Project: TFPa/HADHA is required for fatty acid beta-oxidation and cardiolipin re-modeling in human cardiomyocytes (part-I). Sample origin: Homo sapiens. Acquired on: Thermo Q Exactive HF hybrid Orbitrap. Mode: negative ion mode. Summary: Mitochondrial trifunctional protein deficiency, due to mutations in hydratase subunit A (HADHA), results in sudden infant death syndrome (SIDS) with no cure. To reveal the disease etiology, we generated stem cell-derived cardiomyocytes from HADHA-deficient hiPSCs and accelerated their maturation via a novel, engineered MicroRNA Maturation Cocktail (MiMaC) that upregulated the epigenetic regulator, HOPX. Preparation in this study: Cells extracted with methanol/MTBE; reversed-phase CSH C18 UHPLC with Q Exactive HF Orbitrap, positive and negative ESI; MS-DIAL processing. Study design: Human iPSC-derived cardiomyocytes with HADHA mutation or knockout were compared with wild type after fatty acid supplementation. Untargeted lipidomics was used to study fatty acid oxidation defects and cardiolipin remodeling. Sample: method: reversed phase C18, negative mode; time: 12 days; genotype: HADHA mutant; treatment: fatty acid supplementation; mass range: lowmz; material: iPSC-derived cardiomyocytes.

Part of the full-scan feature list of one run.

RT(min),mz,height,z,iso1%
12.51,405.2130,1.9e5,-,-
12.51,255.0873,1.4e5,-,-
12.51,271.1188,1.4e5,-,-
12.51,185.1540,1.4e5,-,-
12.51,291.9699,1.2e5,-,-
12.51,209.0040,1.2e5,-,-
12.53,117.9179,3.6e5,-,-
12.53,303.1450,1.9e5,-,-
12.53,212.0932,1.6e5,-,-
12.53,289.1294,1.4e5,-,-
12.54,253.2172,1.6e5,-,-
12.55,161.9126,5.0e5,-,-
12.55,115.0752,2.3e5,-,-
12.55,419.2288,1.5e5,-,-
12.55,142.9794,1.2e5,-,-
12.56,198.8637,4.3e5,-,-
12.56,118.9230,1.9e5,-,-
12.56,117.9238,1.3e5,-,-
12.56,183.1019,1.2e5,-,-
12.57,256.9063,4.0e5,-,-
12.57,228.9806,3.4e5,-,-
12.57,290.0287,2.5e5,-,-
12.57,185.9105,5.1e5,-,-
12.57,113.9250,2.5e5,-,-
12.57,238.9320,2.1e5,-,-
12.57,150.8886,1.8e5,-,-
12.57,203.9726,1.6e5,-,-
12.58,241.9584,1.7e5,-,-
12.58,162.8924,1.4e5,-,-
12.59,118.9256,1.8e5,-,-
12.59,447.2241,1.3e5,-,-
12.60,212.1331,5.6e5,-,-
12.60,146.9859,2.3e5,-,-
12.60,285.2708,1.8e5,-,-
12.60,275.1137,1.4e5,-,-
12.60,201.8584,9.3e5,-,-
12.60,387.9560,9.0e5,-,-
12.60,117.9178,5.7e5,-,-
12.60,159.0122,5.3e5,-,-
12.60,286.0363,5.0e5,-,-
12.60,201.9569,4.7e5,-,-
12.60,285.9999,4.1e5,-,-
12.60,132.0191,3.5e5,-,-
12.60,244.9528,3.3e5,-,-
12.60,201.9932,3.0e5,-,-
12.60,202.0296,3.0e5,-,-
12.60,274.0151,2.9e5,-,-
12.60,153.8676,2.7e5,-,-
12.60,142.9431,2.5e5,-,-
12.60,114.9329,2.5e5,-,-
12.60,202.8568,2.5e5,-,-
12.60,242.9056,2.2e5,-,-
12.60,436.0736,2.0e5,-,-
12.60,140.9638,2.0e5,-,-
12.60,132.8990,1.9e5,-,-
12.60,370.0341,1.6e5,-,-
12.60,299.2016,1.5e5,-,-
12.60,275.1500,1.4e5,-,-
12.60,245.9510,1.2e5,-,-
12.61,286.1116,1.0e6,-,-
12.61,158.9672,5.2e5,-,-
12.61,132.9223,3.0e5,-,-
12.61,121.0283,2.8e5,-,-
12.61,260.8991,2.6e5,-,-
12.61,245.9836,2.5e5,-,-
12.61,215.0919,2.4e5,-,-
12.61,379.1975,2.0e5,-,-
12.61,450.0895,1.9e5,-,-
12.61,246.0200,1.5e5,-,-
12.61,435.2234,1.4e5,-,-
12.62,391.1976,1.9e5,-,-
12.63,185.9619,1.7e5,-,-
12.63,217.9337,1.7e5,-,-
12.63,216.8533,1.6e5,-,-
12.63,271.2280,1.3e5,-,-
12.63,459.3267,1.2e5,-,-
12.63,138.0186,1.2e5,-,-
12.64,136.8905,8.8e5,-,-
12.64,259.9006,8.5e5,-,-
12.64,342.9391,1.6e5,-,-
12.64,118.8985,1.5e5,-,-
12.65,158.8913,3.4e5,-,-
12.65,199.8505,3.1e5,-,-
12.65,159.0652,3.0e5,-,-
12.65,174.9696,2.8e5,-,-
12.65,338.9459,2.7e5,-,-
12.65,388.9570,2.6e5,-,-
12.65,379.2686,2.3e5,-,-
12.65,155.8647,1.7e5,-,-
12.65,132.8990,1.4e5,-,-
12.65,160.8882,1.4e5,-,-
12.66,301.9118,2.2e5,-,-
12.66,405.3046,1.7e5,-,-
12.66,156.9437,1.4e5,-,-
12.66,379.2801,1.4e5,-,-
12.66,202.9390,1.4e5,-,-
12.66,135.8936,3.2e5,-,-
12.66,260.8992,2.2e5,-,-
12.66,222.8404,1.9e5,-,-
12.66,289.9921,1.8e5,-,-
12.66,175.0604,1.3e5,-,-
12.67,134.0461,1.0e6,-,-
12.67,273.9787,9.8e5,1,15
12.67,159.0102,4.5e5,-,-
12.67,158.9843,2.8e5,-,-
12.67,398.8991,2.2e5,-,-
12.67,212.0556,1.5e5,-,-
12.67,100.9378,1.4e5,-,-
12.67,425.9179,1.4e5,-,-
12.68,112.9843,5.8e5,-,-
12.68,272.0961,4.9e5,-,-
12.68,174.9332,4.3e5,-,-
12.68,218.9308,4.0e5,-,-
12.68,145.0496,2.7e5,-,-
12.68,128.0341,2.2e5,-,-
12.68,298.1300,1.7e5,-,-
12.68,137.0345,1.2e5,-,-
12.68,595.0479,7.1e5,1,52
12.68,166.0321,4.4e5,-,-
12.68,269.0883,3.9e5,-,-
12.68,132.9662,2.8e5,-,-
12.68,220.0196,2.5e5,-,-
12.68,254.9577,2.3e5,-,-
12.68,407.2837,1.9e5,-,-
12.68,255.0726,1.2e5,-,-
12.68,274.8935,1.2e5,-,-
12.68,473.0389,1.1e5,-,-
12.69,256.9735,4.3e5,-,-
12.69,155.9905,2.6e5,-,-
12.69,155.0007,2.4e5,-,-
12.69,302.0887,2.1e5,-,-
12.69,212.0935,1.8e5,-,-
12.69,159.9853,1.7e5,-,-
12.69,355.9820,1.3e5,-,-
12.70,157.0109,7.2e5,-,-
12.70,142.9950,5.9e5,-,-
12.70,248.9604,5.0e5,-,-
12.70,376.9536,3.4e5,-,-
12.70,458.9569,3.2e5,-,-
12.70,102.9555,2.9e5,-,-
12.70,252.9473,2.4e5,-,-
12.70,170.0061,2.1e5,-,-
12.70,171.0267,1.4e5,-,-
12.71,412.9669,1.2e6,-,-
12.71,330.9637,1.2e6,-,-
12.71,508.9854,1.0e6,-,-
12.71,226.9626,8.2e5,-,-
12.71,240.9784,7.5e5,-,-
12.71,455.0140,7.0e5,-,-
12.71,387.0263,6.8e5,-,-
12.71,217.0025,6.6e5,-,-
12.71,156.9899,4.8e5,-,-
12.71,344.1354,4.6e5,-,-
12.71,129.9746,4.5e5,-,-
12.71,384.9722,3.8e5,-,-
12.71,154.9952,3.7e5,-,-
12.71,202.9868,3.6e5,-,-
12.71,390.9695,3.6e5,-,-
12.71,308.9663,3.4e5,-,-
12.71,201.0249,3.1e5,-,-
12.71,334.9506,2.9e5,-,-
12.71,370.9504,2.8e5,-,-
12.71,125.0420,2.7e5,-,-
12.71,480.9906,2.2e5,-,-
12.71,316.9846,2.1e5,-,-
12.71,348.9662,2.0e5,-,-
12.71,158.9839,1.9e5,-,-
12.71,266.9631,1.8e5,-,-
12.71,404.9844,1.6e5,-,-
12.71,118.9683,1.5e5,-,-
12.71,144.9223,1.2e5,-,-
12.71,546.9627,1.2e5,-,-
12.71,236.9711,8.0e5,-,-
12.71,398.9877,4.1e5,-,-
12.71,220.9599,3.9e5,-,-
12.71,356.9144,3.4e5,-,-
12.71,331.0002,3.0e5,-,-
12.71,174.9538,2.8e5,-,-
12.71,413.0032,2.8e5,-,-
12.71,302.9625,2.6e5,-,-
12.71,322.9817,2.2e5,-,-
12.71,248.9968,1.6e5,-,-
12.71,176.9494,1.4e5,-,-
12.71,256.0830,1.3e5,-,-
12.72,144.0556,2.0e5,-,-
12.73,316.1041,3.8e5,-,-
12.73,118.0399,3.3e5,-,-
12.73,125.8988,1.6e5,-,-
12.74,116.9333,1.1e6,-,-
12.74,123.9009,4.4e5,-,-
12.74,212.1275,4.1e5,-,-
12.75,329.0208,1.2e5,-,-
12.76,282.9482,1.7e5,-,-
12.76,200.9447,1.4e5,-,-
12.76,215.8998,1.2e5,-,-
12.77,132.0192,4.9e5,-,-
12.77,135.9440,1.5e5,-,-
12.77,159.0123,1.5e5,-,-
12.77,212.1001,1.3e5,-,-
12.77,365.9374,1.2e5,-,-
12.77,100.9515,1.2e5,-,-
12.77,212.1328,6.6e5,-,-
12.77,201.8585,1.6e5,-,-
12.77,212.0505,1.4e5,-,-
12.78,431.1929,1.5e5,-,-
12.79,212.0590,3.1e5,-,-
12.80,211.2289,1.7e5,-,-
12.81,396.9717,1.2e5,-,-
12.83,136.8905,4.1e5,-,-
12.84,212.0521,1.2e5,-,-
12.85,212.0203,6.6e5,1,11
12.86,117.9275,5.9e5,-,-
12.86,142.0399,1.3e5,-,-
12.87,160.9785,1.6e5,-,-
12.89,132.0192,5.1e5,-,-
12.89,106.0398,4.6e5,-,-
12.89,215.8986,1.2e5,-,-
12.91,107.0238,2.1e5,-,-
12.91,211.2267,1.5e5,-,-
12.92,119.9458,3.5e5,-,-
12.95,118.9683,1.3e5,-,-
12.97,118.0398,4.4e5,-,-
12.97,132.0192,5.5e5,-,-
